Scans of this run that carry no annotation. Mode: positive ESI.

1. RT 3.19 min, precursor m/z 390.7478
70.068(51.22)
84.084(37.08)
86.100(10.51)
110.076(11.30)
129.107(19.45)
130.055(13.56)
147.082(23.19)
183.157(12.68)
244.139(100.00)
245.143(12.10)

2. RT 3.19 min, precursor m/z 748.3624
70.068(20.20)
147.118(13.84)
217.143(33.08)
226.164(14.27)
233.105(15.44)
244.176(100.00)
245.139(11.48)
245.179(13.40)
261.101(23.85)
746.387(15.84)

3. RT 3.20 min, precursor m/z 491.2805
70.068(28.10)
72.083(3.35)
136.081(25.81)
137.084(2.41)
183.157(2.01)
229.164(100.00)
230.168(11.70)
235.154(4.91)
263.150(6.22)
279.146(6.08)

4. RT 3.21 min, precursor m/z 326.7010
70.068(72.31)
72.083(35.23)
86.100(39.97)
130.055(18.47)
147.082(26.34)
169.141(21.75)
185.172(62.21)
213.169(27.78)
227.112(15.97)
244.140(100.00)

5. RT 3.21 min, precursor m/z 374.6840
70.068(68.65)
129.107(20.01)
147.119(31.32)
167.088(89.40)
185.099(34.25)
215.094(23.58)
217.143(23.74)
233.105(46.78)
244.176(100.00)
245.159(22.66)

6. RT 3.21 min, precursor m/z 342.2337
70.068(69.63)
72.083(9.23)
84.084(9.31)
86.100(32.15)
110.075(10.89)
129.107(10.37)
183.156(14.28)
211.153(17.88)
229.164(100.00)
230.168(10.03)

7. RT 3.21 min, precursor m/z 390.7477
70.068(54.39)
84.084(42.04)
86.100(10.27)
129.107(16.99)
130.055(12.93)
147.082(23.60)
183.157(13.73)
244.139(100.00)
245.143(12.21)
341.268(11.22)

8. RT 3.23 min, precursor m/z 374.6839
70.068(67.58)
129.108(20.25)
147.119(31.69)
167.089(92.82)
185.100(34.67)
215.094(24.96)
217.143(25.22)
233.105(49.24)
244.176(100.00)
245.159(26.81)

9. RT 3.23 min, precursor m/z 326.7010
70.068(67.92)
72.083(33.37)
86.100(36.60)
130.055(16.76)
147.082(25.42)
169.141(19.68)
185.173(57.03)
213.169(26.29)
227.112(15.11)
244.140(100.00)

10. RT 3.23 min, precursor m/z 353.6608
70.068(100.00)
84.048(51.37)
101.075(24.89)
104.057(32.47)
106.054(44.12)
120.086(32.84)
212.148(28.61)
217.092(31.84)
251.132(52.10)
279.129(24.28)

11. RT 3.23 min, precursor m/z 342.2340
70.068(83.74)
72.083(10.15)
84.084(10.33)
86.100(40.38)
110.076(15.81)
129.107(13.32)
183.157(15.81)
211.154(20.53)
229.165(100.00)
230.168(12.56)

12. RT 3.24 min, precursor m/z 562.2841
70.068(31.15)
104.057(18.58)
175.115(9.96)
183.157(15.78)
185.100(12.87)
203.111(7.03)
229.165(100.00)
230.167(11.41)
316.200(20.09)
360.211(10.04)

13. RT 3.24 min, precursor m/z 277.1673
70.068(100.00)
72.083(11.96)
84.047(24.19)
86.100(33.15)
130.055(34.91)
169.141(10.22)
183.157(11.43)
211.153(26.51)
227.112(9.85)
244.140(24.28)

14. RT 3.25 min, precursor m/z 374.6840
70.068(70.41)
129.107(22.75)
147.119(34.72)
167.088(100.00)
185.100(40.11)
215.094(21.92)
217.143(25.42)
233.105(46.88)
244.176(98.54)
245.159(25.44)

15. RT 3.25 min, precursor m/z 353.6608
70.068(100.00)
84.048(66.75)
101.075(25.07)
104.057(35.50)
106.054(60.06)
120.086(35.69)
206.109(27.27)
212.148(35.23)
217.091(33.28)
251.132(62.30)

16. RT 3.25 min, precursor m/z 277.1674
70.068(100.00)
72.083(12.38)
84.048(27.42)
86.100(37.43)
130.055(33.76)
147.082(11.42)
183.157(12.17)
211.153(29.74)
227.111(11.80)
244.140(26.15)

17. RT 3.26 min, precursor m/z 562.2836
70.068(32.15)
104.057(16.04)
175.115(8.48)
183.157(17.37)
185.100(13.44)
203.111(6.63)
229.164(100.00)
230.168(11.68)
316.201(20.39)
360.211(9.48)

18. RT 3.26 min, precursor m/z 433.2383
70.068(52.64)
72.083(3.98)
86.100(17.80)
110.076(5.75)
157.140(7.20)
247.122(100.00)
248.125(18.92)
249.119(8.20)
263.150(50.10)
264.154(6.74)

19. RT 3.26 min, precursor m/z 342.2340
70.068(100.00)
84.084(17.63)
86.100(55.81)
110.076(28.98)
116.075(15.78)
120.086(16.22)
129.108(16.06)
183.157(19.80)
211.153(24.30)
229.164(84.18)

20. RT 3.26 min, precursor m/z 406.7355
70.068(76.95)
84.084(22.97)
86.100(100.00)
129.107(29.71)
169.140(24.33)
215.148(25.24)
243.144(22.95)
244.176(28.91)
321.700(63.87)
322.202(22.34)

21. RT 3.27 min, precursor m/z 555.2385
70.068(24.29)
120.086(17.29)
136.081(19.34)
147.083(6.58)
183.157(4.11)
211.153(3.94)
244.140(15.87)
245.124(100.00)
246.127(10.66)
553.359(14.84)

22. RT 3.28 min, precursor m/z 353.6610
70.068(100.00)
84.048(52.25)
104.057(39.45)
106.054(48.93)
120.086(30.76)
212.149(35.28)
217.091(23.77)
251.132(50.39)
279.128(21.72)
323.187(22.67)

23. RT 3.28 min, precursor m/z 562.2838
70.068(28.56)
104.057(15.97)
130.092(6.53)
175.115(9.00)
183.157(15.65)
185.100(12.21)
229.165(100.00)
230.168(11.38)
316.201(14.69)
360.211(9.27)

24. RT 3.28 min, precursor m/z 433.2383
70.068(54.20)
72.083(5.09)
86.100(16.48)
110.076(4.97)
157.140(6.62)
247.122(100.00)
248.125(19.51)
249.119(8.75)
263.151(59.42)
264.153(7.92)

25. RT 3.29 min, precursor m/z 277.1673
70.068(100.00)
84.048(23.69)
86.100(53.47)
120.086(20.98)
130.055(30.08)
136.082(11.98)
183.157(12.65)
211.154(31.91)
227.112(11.68)
244.140(21.50)

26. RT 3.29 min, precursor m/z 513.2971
70.068(23.45)
72.084(10.18)
110.076(7.93)
141.072(9.92)
158.099(33.50)
186.095(18.41)
226.128(6.92)
229.165(100.00)
230.168(13.07)
285.168(30.25)

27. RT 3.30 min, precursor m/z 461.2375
70.068(23.83)
101.075(4.46)
104.057(3.09)
110.076(6.12)
157.104(17.37)
205.109(7.96)
229.165(100.00)
230.168(13.29)
233.106(4.46)
251.161(2.52)

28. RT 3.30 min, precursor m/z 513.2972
70.068(22.53)
72.083(10.63)
110.076(7.58)
141.072(8.92)
158.099(33.72)
186.095(21.13)
226.129(10.13)
229.165(100.00)
230.168(11.22)
285.169(32.32)

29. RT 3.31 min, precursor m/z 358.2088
70.068(97.07)
72.084(32.15)
84.084(55.57)
86.100(64.75)
104.057(69.92)
129.108(100.00)
130.073(27.12)
175.098(45.36)
203.094(35.91)
226.164(30.10)

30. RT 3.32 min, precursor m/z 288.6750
70.068(32.35)
86.100(16.65)
95.064(4.33)
110.076(100.00)
111.079(6.48)
116.075(67.24)
178.142(19.13)
223.165(23.28)
251.162(33.74)
252.165(4.75)

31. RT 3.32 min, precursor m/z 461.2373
70.068(21.35)
101.075(4.12)
110.076(7.48)
157.104(15.88)
205.110(8.44)
223.165(3.02)
229.165(100.00)
230.168(12.93)
233.106(4.56)
251.161(3.60)

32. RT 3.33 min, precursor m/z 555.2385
70.068(21.15)
120.086(18.59)
136.081(20.03)
229.165(6.16)
244.141(4.66)
245.124(100.00)
246.127(10.21)
283.157(3.36)
326.222(3.75)
553.359(4.67)

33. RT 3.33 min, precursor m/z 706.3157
70.068(14.94)
216.108(9.68)
217.092(9.67)
226.129(29.27)
234.119(10.16)
251.133(23.69)
323.186(8.80)
331.177(56.40)
428.234(100.00)
429.237(19.59)

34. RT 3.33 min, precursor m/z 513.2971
70.068(22.11)
72.083(11.40)
110.076(10.63)
141.072(8.52)
158.099(32.54)
186.096(19.03)
226.129(8.28)
229.165(100.00)
230.168(10.41)
285.169(33.45)

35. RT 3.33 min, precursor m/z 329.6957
70.068(100.00)
84.084(21.03)
86.100(24.89)
120.086(32.74)
127.092(63.33)
130.091(18.01)
147.119(22.91)
155.088(49.00)
183.157(21.79)
301.203(25.24)

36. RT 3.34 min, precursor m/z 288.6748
70.068(31.03)
86.100(15.86)
95.064(4.53)
110.076(100.00)
111.079(6.51)
116.075(70.90)
178.142(19.73)
223.165(24.80)
251.161(36.87)
252.164(5.22)

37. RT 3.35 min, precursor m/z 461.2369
70.068(23.39)
101.075(4.48)
110.076(15.47)
157.104(16.88)
205.110(8.06)
223.165(5.57)
229.165(100.00)
230.168(11.69)
233.106(4.05)
251.162(6.80)

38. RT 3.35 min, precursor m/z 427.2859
70.068(24.61)
72.084(6.85)
86.100(11.58)
185.173(5.91)
213.169(3.92)
215.149(100.00)
216.152(10.24)
229.165(4.13)

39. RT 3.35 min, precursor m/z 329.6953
70.068(100.00)
84.084(22.84)
86.100(21.44)
120.086(28.27)
127.092(65.67)
130.091(16.91)
147.119(25.00)
155.088(44.21)
183.158(19.95)
301.202(21.79)

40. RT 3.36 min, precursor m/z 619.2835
70.068(16.38)
104.057(5.44)
147.083(16.67)
183.158(5.58)
206.110(5.47)
244.140(74.27)
245.144(9.17)
251.133(15.42)
341.198(100.00)
342.201(17.53)

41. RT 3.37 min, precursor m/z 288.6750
70.068(31.30)
86.100(16.99)
95.064(4.95)
110.076(100.00)
111.079(6.79)
116.075(74.02)
178.142(21.83)
223.166(26.71)
251.162(39.23)
252.165(5.47)

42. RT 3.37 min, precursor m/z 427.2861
70.068(21.51)
72.083(6.22)
86.100(9.97)
185.173(5.36)
213.170(4.13)
215.149(100.00)
216.152(10.39)
229.165(2.03)

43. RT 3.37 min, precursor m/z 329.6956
70.068(100.00)
84.084(21.57)
86.100(27.93)
120.086(29.17)
127.092(57.28)
130.093(16.63)
147.119(21.48)
155.088(43.07)
183.157(19.48)
301.204(20.83)

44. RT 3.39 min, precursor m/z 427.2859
70.068(22.61)
72.084(6.71)
86.100(10.14)
185.173(6.08)
213.170(4.15)
215.149(100.00)
216.152(10.80)

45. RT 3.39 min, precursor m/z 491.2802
70.068(27.98)
72.083(2.63)
136.082(25.95)
137.085(2.15)
229.165(100.00)
230.168(12.04)
235.155(4.68)
263.151(7.15)
279.147(10.36)

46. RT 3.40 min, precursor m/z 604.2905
70.068(63.90)
116.076(33.67)
136.082(86.26)
169.141(100.00)
197.137(80.17)
227.113(73.10)
233.139(66.07)
261.135(61.89)
326.187(36.42)
489.259(21.55)

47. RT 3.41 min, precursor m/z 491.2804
70.068(29.52)
72.084(3.41)
136.082(29.37)
137.085(2.44)
229.165(100.00)
230.168(12.04)
235.155(5.25)
263.151(7.79)
279.147(11.76)
489.296(2.12)

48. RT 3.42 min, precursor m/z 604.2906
70.068(72.35)
116.076(30.32)
136.082(88.87)
169.141(100.00)
197.137(81.50)
227.113(80.18)
233.139(73.07)
261.135(70.05)
326.187(37.49)
489.258(22.42)

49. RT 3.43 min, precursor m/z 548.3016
70.068(46.00)
136.082(37.50)
183.157(36.04)
211.154(11.25)
233.139(28.27)
261.136(12.56)
286.189(100.00)
287.194(13.31)
376.205(25.90)
377.208(11.10)

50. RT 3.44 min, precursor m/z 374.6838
70.068(61.87)
130.092(17.79)
147.119(32.08)
167.089(92.58)
185.101(37.11)
215.095(21.25)
217.144(26.00)
233.106(47.56)
244.177(100.00)
245.160(25.20)

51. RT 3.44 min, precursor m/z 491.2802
70.068(25.68)
72.084(2.71)
136.082(25.05)
137.085(2.15)
229.165(100.00)
230.168(12.11)
235.155(4.97)
263.151(7.49)
279.147(12.22)
489.295(2.21)

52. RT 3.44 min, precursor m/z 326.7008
70.068(65.48)
72.084(31.05)
86.100(38.55)
130.056(17.83)
147.083(25.61)
169.141(21.90)
185.173(53.81)
213.170(24.85)
227.113(14.33)
244.141(100.00)

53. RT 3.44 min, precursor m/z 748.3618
70.068(15.08)
129.108(8.47)
147.119(12.45)
217.144(32.23)
226.166(13.37)
233.106(17.37)
244.177(100.00)
245.140(12.23)
245.180(11.42)
261.103(26.12)

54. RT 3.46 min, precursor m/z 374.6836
70.068(62.40)
147.120(30.32)
167.089(92.33)
185.101(35.38)
215.095(21.34)
217.144(25.88)
233.106(48.44)
244.177(100.00)
245.160(26.86)
245.178(17.02)

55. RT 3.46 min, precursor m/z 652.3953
70.068(15.22)
147.083(18.86)
169.141(19.48)
185.174(10.24)
197.138(8.07)
213.170(15.45)
244.141(100.00)
245.144(11.39)
409.301(6.71)
440.272(17.85)

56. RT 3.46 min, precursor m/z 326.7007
70.068(68.31)
72.084(33.57)
86.100(36.21)
130.056(18.71)
147.083(23.46)
169.142(21.96)
185.173(55.57)
213.170(24.96)
227.113(14.45)
244.141(100.00)

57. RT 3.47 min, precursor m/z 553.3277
70.068(48.32)
86.100(12.47)
120.086(18.14)
136.082(21.07)
200.149(14.37)
212.113(17.00)
229.165(70.12)
245.125(100.00)
326.223(65.87)
327.227(12.00)

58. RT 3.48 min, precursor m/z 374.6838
70.068(60.35)
129.108(16.97)
147.120(29.98)
167.089(91.46)
185.101(35.67)
215.095(21.02)
217.144(24.35)
233.106(46.90)
244.177(100.00)
245.160(26.46)

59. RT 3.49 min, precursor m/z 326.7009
70.068(79.44)
72.084(39.11)
86.100(42.53)
130.056(20.50)
147.083(27.73)
169.142(22.28)
185.174(56.01)
213.170(26.81)
227.113(14.60)
244.141(100.00)

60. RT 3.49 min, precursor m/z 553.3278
70.068(56.88)
86.100(18.54)
120.086(19.47)
136.082(21.52)
200.149(18.47)
212.113(18.44)
229.166(100.00)
245.125(99.85)
326.223(90.48)
327.227(16.48)

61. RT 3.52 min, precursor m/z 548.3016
70.068(42.85)
136.082(31.35)
183.158(36.94)
189.133(8.31)
211.154(11.55)
233.140(21.29)
261.136(8.07)
286.190(100.00)
287.194(13.75)
376.207(19.62)

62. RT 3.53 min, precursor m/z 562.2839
70.068(19.13)
104.058(16.26)
130.092(7.28)
175.116(10.41)
185.101(12.84)
203.113(6.21)
229.166(100.00)
230.169(10.49)
316.148(4.57)
360.214(8.80)

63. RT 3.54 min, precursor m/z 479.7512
70.068(30.13)
167.089(58.35)
185.101(32.79)
211.154(66.26)
217.144(26.86)
233.107(28.32)
244.178(100.00)
365.702(31.15)
374.707(53.96)
375.209(23.43)

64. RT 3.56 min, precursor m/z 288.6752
70.068(32.84)
86.100(16.87)
95.065(4.65)
110.076(100.00)
111.079(7.07)
116.076(72.27)
178.142(21.47)
223.166(26.64)
251.163(40.84)
252.166(5.70)

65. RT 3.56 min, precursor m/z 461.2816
70.068(8.75)
110.076(100.00)
111.079(5.82)
138.073(6.22)
178.142(27.86)
223.167(36.77)
229.166(8.23)
251.163(50.20)
252.166(6.39)
433.315(7.27)

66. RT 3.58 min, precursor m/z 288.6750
70.068(32.28)
86.100(17.16)
110.076(100.00)
111.079(7.12)
116.076(71.92)
117.079(4.75)
178.143(21.20)
223.166(26.12)
251.163(41.28)
252.166(5.81)

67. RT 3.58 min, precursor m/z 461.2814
70.068(10.06)
86.100(5.65)
110.076(100.00)
138.073(5.79)
178.142(26.98)
223.166(37.30)
229.166(8.33)
251.163(44.97)
252.166(5.97)
433.314(5.56)

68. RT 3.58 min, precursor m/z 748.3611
70.068(19.68)
147.120(12.65)
217.144(39.21)
226.166(13.34)
233.107(15.37)
244.178(100.00)
245.140(11.76)
245.181(12.04)
261.103(22.36)
746.391(19.65)

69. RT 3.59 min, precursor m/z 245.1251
70.068(80.69)
91.058(5.96)
98.064(16.21)
103.059(14.89)
120.087(100.00)
147.083(7.50)
153.073(13.29)
154.081(89.07)
172.120(15.02)
217.143(16.95)

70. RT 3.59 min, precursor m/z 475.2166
70.068(33.42)
86.100(7.98)
120.086(4.24)
129.108(4.06)
171.085(12.96)
183.158(6.05)
211.154(11.87)
219.091(7.10)
229.166(100.00)
230.169(12.68)

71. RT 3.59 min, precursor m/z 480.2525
70.068(34.38)
167.090(60.99)
185.101(36.13)
211.155(68.51)
217.144(25.83)
233.107(32.62)
244.178(100.00)
365.702(30.42)
374.707(52.44)
375.209(21.14)

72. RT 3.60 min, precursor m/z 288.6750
70.068(31.69)
86.100(17.47)
95.065(4.74)
110.076(100.00)
111.079(7.36)
116.076(73.54)
178.143(21.83)
223.166(27.73)
251.163(42.82)
252.166(5.99)

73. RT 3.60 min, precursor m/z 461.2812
70.068(10.34)
86.100(5.90)
110.076(100.00)
138.072(5.60)
178.143(25.63)
223.167(36.30)
229.166(7.46)
251.163(46.85)
252.165(5.92)
433.315(6.71)

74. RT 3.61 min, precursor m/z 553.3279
70.068(52.00)
86.100(16.59)
183.159(11.78)
200.149(19.13)
212.114(19.68)
229.166(100.00)
244.142(20.18)
245.126(23.33)
326.224(87.21)
327.228(15.31)

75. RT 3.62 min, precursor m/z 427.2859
70.068(31.76)
72.084(10.01)
86.101(18.37)
128.113(7.53)
139.130(5.21)
185.175(6.83)
195.123(9.22)
213.169(4.89)
215.150(100.00)
216.153(10.89)

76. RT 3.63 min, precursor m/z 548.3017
70.068(30.27)
136.082(28.10)
183.158(33.42)
189.133(7.31)
211.155(11.16)
233.140(7.03)
235.157(6.35)
286.191(100.00)
287.194(14.14)
376.206(8.01)

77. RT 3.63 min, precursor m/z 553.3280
70.068(52.73)
86.100(17.92)
200.150(20.12)
212.114(22.56)
229.167(100.00)
230.169(13.45)
244.142(17.72)
245.126(14.97)
326.224(80.37)
327.227(13.18)

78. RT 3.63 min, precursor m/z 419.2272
70.068(23.43)
86.100(26.76)
104.058(18.53)
127.093(19.52)
155.089(16.10)
172.124(39.14)
211.155(100.00)
217.148(53.91)
245.144(43.82)
302.166(16.56)

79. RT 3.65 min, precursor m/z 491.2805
70.068(36.43)
72.084(4.28)
86.101(4.93)
136.082(30.57)
229.166(100.00)
230.170(12.49)
235.157(5.09)
263.153(8.31)
279.148(37.60)
280.152(5.90)

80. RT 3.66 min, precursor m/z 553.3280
70.068(50.88)
86.101(17.44)
183.159(11.79)
200.149(18.84)
212.114(19.43)
229.167(100.00)
230.170(9.63)
245.126(10.94)
326.225(83.25)
327.227(13.56)

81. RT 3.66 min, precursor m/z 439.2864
70.068(100.00)
86.100(40.99)
98.064(12.71)
110.076(11.77)
183.158(42.26)
211.155(45.83)
229.166(63.04)
244.141(40.14)
324.246(12.26)
326.224(24.78)

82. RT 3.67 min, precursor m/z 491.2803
70.068(34.35)
72.084(3.99)
86.101(3.68)
136.083(29.81)
229.167(100.00)
230.170(12.52)
235.156(4.97)
263.153(10.50)
279.149(26.15)
280.152(4.02)

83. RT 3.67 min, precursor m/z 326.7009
70.068(63.09)
72.084(30.00)
86.100(36.04)
130.056(17.25)
147.084(25.32)
169.142(21.91)
185.174(55.42)
213.171(26.81)
227.115(14.55)
244.142(100.00)

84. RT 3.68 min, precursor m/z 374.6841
70.068(91.21)
84.085(25.98)
104.058(21.40)
120.087(30.47)
147.121(34.62)
167.090(96.63)
185.102(38.06)
217.145(32.64)
233.108(53.17)
244.178(100.00)

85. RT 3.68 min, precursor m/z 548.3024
70.068(39.06)
86.100(8.57)
136.082(31.88)
183.159(43.48)
184.162(4.42)
189.133(9.02)
211.155(14.39)
235.156(6.04)
286.191(100.00)
287.195(16.52)

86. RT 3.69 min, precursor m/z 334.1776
70.068(100.00)
86.100(33.76)
110.077(79.35)
116.076(60.74)
120.087(32.69)
127.093(71.78)
155.089(49.32)
156.085(91.65)
225.110(18.60)
305.687(23.08)

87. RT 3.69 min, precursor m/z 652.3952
70.068(17.19)
147.084(22.27)
169.142(22.55)
185.175(12.68)
197.139(9.83)
213.171(18.46)
244.142(100.00)
245.145(13.33)
409.303(7.53)
440.274(20.06)

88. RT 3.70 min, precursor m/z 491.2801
70.068(26.12)
72.084(3.01)
136.082(25.51)
137.086(2.37)
229.167(100.00)
230.170(12.62)
235.157(4.86)
263.153(11.93)
279.149(7.94)
489.299(2.37)

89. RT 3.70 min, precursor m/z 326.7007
70.068(67.04)
72.084(33.20)
86.101(34.99)
130.056(17.32)
147.084(25.12)
169.142(21.41)
185.174(54.69)
197.138(13.51)
213.171(26.59)
244.142(100.00)

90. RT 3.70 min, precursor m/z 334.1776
70.068(100.00)
86.101(21.98)
110.077(76.81)
116.076(46.58)
120.087(34.47)
127.093(67.04)
155.089(45.46)
156.085(91.50)
225.111(13.50)
305.688(17.57)

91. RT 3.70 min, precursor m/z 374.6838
70.068(100.00)
84.085(23.74)
120.087(32.37)
129.109(21.96)
147.120(34.47)
167.090(86.23)
185.102(30.88)
217.145(27.91)
233.108(47.85)
244.178(99.76)

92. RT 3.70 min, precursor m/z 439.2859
70.069(100.00)
86.101(41.82)
110.077(14.59)
147.084(13.77)
183.159(44.95)
211.156(43.87)
229.167(74.95)
244.143(51.17)
324.246(13.33)
326.225(30.69)

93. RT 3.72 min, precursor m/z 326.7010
70.068(64.60)
72.084(33.52)
86.101(35.99)
130.057(16.99)
147.084(23.11)
169.142(20.81)
185.174(55.81)
213.171(27.20)
227.115(15.28)
244.142(100.00)

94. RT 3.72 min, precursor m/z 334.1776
70.068(100.00)
86.101(16.09)
110.077(76.32)
116.076(35.99)
120.087(33.03)
127.093(71.63)
155.089(47.34)
156.085(89.45)
217.145(8.48)
305.687(22.36)

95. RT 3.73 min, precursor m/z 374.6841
70.068(100.00)
84.049(22.46)
84.085(24.17)
120.086(38.65)
147.120(27.25)
167.090(69.34)
185.102(32.40)
217.145(30.37)
233.108(33.96)
244.179(76.71)

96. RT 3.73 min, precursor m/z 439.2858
70.068(100.00)
86.101(45.92)
98.065(15.47)
110.077(15.15)
183.159(44.97)
211.155(46.02)
229.167(73.93)
244.142(55.37)
324.246(15.64)
326.225(32.40)

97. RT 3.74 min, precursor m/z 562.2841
70.068(22.89)
104.058(17.92)
130.093(8.03)
175.117(9.86)
185.102(13.45)
203.114(7.04)
229.167(100.00)
230.170(11.08)
316.149(4.10)
360.215(9.16)

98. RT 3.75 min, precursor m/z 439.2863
70.068(100.00)
86.101(38.40)
98.065(13.17)
116.076(15.06)
183.159(45.73)
211.155(47.53)
229.167(79.15)
244.143(45.80)
324.246(13.96)
326.225(28.93)

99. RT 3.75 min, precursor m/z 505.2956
70.068(35.77)
86.101(14.76)
110.077(6.88)
129.109(5.60)
136.082(23.75)
183.159(6.21)
229.167(100.00)
230.126(4.24)
230.171(12.29)
249.172(4.23)

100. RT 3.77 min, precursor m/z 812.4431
158.101(22.60)
183.159(35.27)
186.097(57.17)
211.156(67.24)
217.130(84.21)
285.171(52.70)
312.209(100.00)
313.213(15.40)
318.183(48.47)
528.333(32.51)

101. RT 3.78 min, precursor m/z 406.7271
70.069(100.00)
86.101(48.22)
104.058(23.71)
116.076(25.00)
129.109(29.61)
158.101(30.59)
183.159(35.06)
186.097(24.10)
217.130(88.96)
312.209(24.55)

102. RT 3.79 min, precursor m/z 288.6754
70.068(32.69)
86.101(17.04)
95.065(4.65)
110.077(100.00)
111.080(6.84)
116.076(70.95)
178.143(21.31)
223.167(26.90)
251.164(40.01)
252.167(6.05)

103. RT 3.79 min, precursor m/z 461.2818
70.069(11.02)
86.101(7.53)
110.077(100.00)
138.074(6.13)
178.143(28.20)
183.159(7.64)
223.168(37.04)
251.164(50.73)
252.167(6.75)
433.316(6.32)

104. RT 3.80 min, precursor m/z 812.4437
183.159(49.50)
186.097(69.50)
211.156(69.58)
217.130(88.57)
229.167(21.42)
244.142(24.33)
285.172(44.71)
312.209(100.00)
318.184(48.57)
528.332(31.81)

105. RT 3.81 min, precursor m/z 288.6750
70.068(32.64)
86.101(16.22)
110.077(100.00)
111.080(7.24)
116.076(70.95)
117.080(4.32)
178.143(20.50)
223.168(24.93)
251.164(38.33)
252.167(5.47)

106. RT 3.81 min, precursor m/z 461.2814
70.069(16.91)
86.101(8.54)
110.077(100.00)
178.144(27.81)
183.159(8.53)
223.168(36.79)
229.168(8.58)
251.164(50.73)
252.168(7.24)
433.317(6.45)

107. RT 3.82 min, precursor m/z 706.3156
70.069(15.81)
195.124(9.28)
216.110(9.09)
217.094(10.22)
226.131(29.76)
234.122(11.02)
251.135(26.03)
331.180(58.45)
428.238(100.00)
429.242(19.64)

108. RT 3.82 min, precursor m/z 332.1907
70.068(65.58)
86.101(25.20)
110.077(32.06)
116.077(100.00)
156.086(9.99)
166.070(9.23)
197.114(10.75)
208.082(9.12)
225.111(41.14)
245.126(10.57)

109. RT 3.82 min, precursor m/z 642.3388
70.069(58.54)
115.092(37.94)
118.092(17.98)
183.158(12.92)
198.134(37.82)
226.131(100.00)
355.182(21.06)
357.197(16.54)
472.267(73.14)
473.269(16.81)

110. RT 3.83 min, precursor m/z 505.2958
70.069(30.37)
86.101(11.25)
110.077(3.33)
120.087(3.81)
136.083(21.86)
183.160(3.42)
229.167(100.00)
230.126(2.91)
230.171(11.08)
249.174(5.03)

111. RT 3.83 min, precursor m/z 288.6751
70.069(29.57)
86.101(15.76)
95.065(4.25)
110.077(100.00)
111.080(6.48)
116.077(70.12)
178.144(19.87)
223.168(24.83)
251.164(36.87)
252.168(5.35)

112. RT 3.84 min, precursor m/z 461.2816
70.069(22.20)
86.101(11.27)
110.077(100.00)
120.087(5.99)
178.143(26.59)
183.159(8.74)
223.168(38.72)
229.167(12.02)
251.164(48.14)
252.166(6.54)

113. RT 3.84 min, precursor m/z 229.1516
70.069(100.00)
71.072(6.73)
183.159(3.32)

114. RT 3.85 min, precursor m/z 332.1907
70.068(50.98)
86.101(20.41)
110.077(34.38)
116.077(100.00)
120.087(6.97)
166.070(7.87)
197.114(10.45)
208.083(9.72)
225.111(32.89)
245.128(8.01)

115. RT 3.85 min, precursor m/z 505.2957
70.069(23.63)
86.101(9.45)
110.077(2.47)
120.087(2.28)
136.083(18.13)
183.159(4.20)
229.167(100.00)
230.170(13.90)
249.173(5.24)
277.171(3.07)

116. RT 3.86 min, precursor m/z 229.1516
70.069(100.00)
71.072(6.16)
183.159(3.20)

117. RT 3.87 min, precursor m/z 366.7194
70.069(60.16)
86.101(100.00)
110.077(86.47)
116.077(37.65)
127.094(31.88)
129.109(24.39)
155.090(30.69)
171.122(24.88)
281.687(90.33)
282.188(27.22)

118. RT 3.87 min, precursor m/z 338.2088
70.068(71.92)
72.084(30.20)
86.101(35.84)
110.077(100.00)
116.077(95.70)
166.070(14.26)
183.159(20.98)
239.127(20.42)
288.695(77.98)
289.198(26.03)

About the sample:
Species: Burkholderia
Mass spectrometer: impact
Preparation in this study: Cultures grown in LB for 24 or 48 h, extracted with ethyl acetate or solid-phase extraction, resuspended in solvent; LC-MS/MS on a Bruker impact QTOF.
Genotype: hmgA variant
Extract: solid-phase extraction
Time: 48 h
Strain: Burkholderia cenocepacia J2315 hmgA variant
Medium: LB
Title: Burkholderia trimethoprim LB
